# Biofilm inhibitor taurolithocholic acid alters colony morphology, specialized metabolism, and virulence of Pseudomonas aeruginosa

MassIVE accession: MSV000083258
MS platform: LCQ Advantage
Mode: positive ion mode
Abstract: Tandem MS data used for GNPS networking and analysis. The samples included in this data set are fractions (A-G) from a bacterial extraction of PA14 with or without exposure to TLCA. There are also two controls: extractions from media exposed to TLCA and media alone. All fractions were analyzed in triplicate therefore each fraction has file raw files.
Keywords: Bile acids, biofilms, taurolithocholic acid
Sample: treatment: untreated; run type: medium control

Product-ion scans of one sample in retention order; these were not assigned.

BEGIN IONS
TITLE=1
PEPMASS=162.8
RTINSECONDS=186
100.0 133
100.7 449
105.9 119
106.6 721
118.6 739
131.4 125
134.7 231
147.6 167
148.4 393
162.7 999
END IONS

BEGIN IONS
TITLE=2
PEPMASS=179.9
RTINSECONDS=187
104.8 139
105.9 87
135.6 123
149.1 305
150.9 130
153.5 95
162.6 999
165.5 156
166.7 115
180.0 187
END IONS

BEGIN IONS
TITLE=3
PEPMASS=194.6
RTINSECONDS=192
105.8 33
132.6 40
161.6 543
162.7 150
166.7 124
172.6 71
176.6 195
179.4 999
180.7 125
194.8 100
END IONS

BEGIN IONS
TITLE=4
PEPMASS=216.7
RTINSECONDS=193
127.6 159
154.8 325
156.5 142
172.2 185
184.2 213
198.6 999
199.7 166
201.5 193
202.5 285
216.5 262
END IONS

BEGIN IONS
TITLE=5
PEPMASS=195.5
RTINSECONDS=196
89.0 252
148.7 277
151.9 163
162.5 509
163.6 999
166.9 459
176.9 392
180.4 919
181.4 698
192.5 226
END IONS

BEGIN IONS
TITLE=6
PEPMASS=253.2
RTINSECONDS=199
160.6 129
176.8 193
190.6 193
193.9 168
206.7 138
224.8 160
234.8 999
235.6 121
238.0 216
252.9 593
END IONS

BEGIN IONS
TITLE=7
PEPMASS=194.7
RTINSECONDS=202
80.8 42
132.5 135
148.7 85
153.0 75
161.6 999
162.8 330
176.7 319
179.5 967
180.6 234
194.7 114
END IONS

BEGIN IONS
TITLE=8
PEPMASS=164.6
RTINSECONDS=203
102.0 71
120.7 158
131.5 433
132.6 999
133.7 116
134.8 64
148.4 103
149.5 335
150.5 937
164.7 217
END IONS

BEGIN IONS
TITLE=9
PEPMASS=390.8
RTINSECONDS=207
112.3 43
148.9 999
166.7 434
260.3 216
278.6 681
352.2 26
END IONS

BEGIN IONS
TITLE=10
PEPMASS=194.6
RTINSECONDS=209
88.7 43
134.8 54
148.5 51
160.8 51
161.6 790
162.9 131
166.9 117
176.8 213
178.4 156
179.5 999
END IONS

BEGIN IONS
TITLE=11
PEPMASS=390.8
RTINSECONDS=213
112.3 60
148.9 999
165.9 29
166.6 545
260.4 198
278.6 869
END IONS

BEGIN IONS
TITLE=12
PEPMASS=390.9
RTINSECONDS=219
112.5 52
148.9 999
166.7 561
259.2 25
260.3 141
278.6 576
END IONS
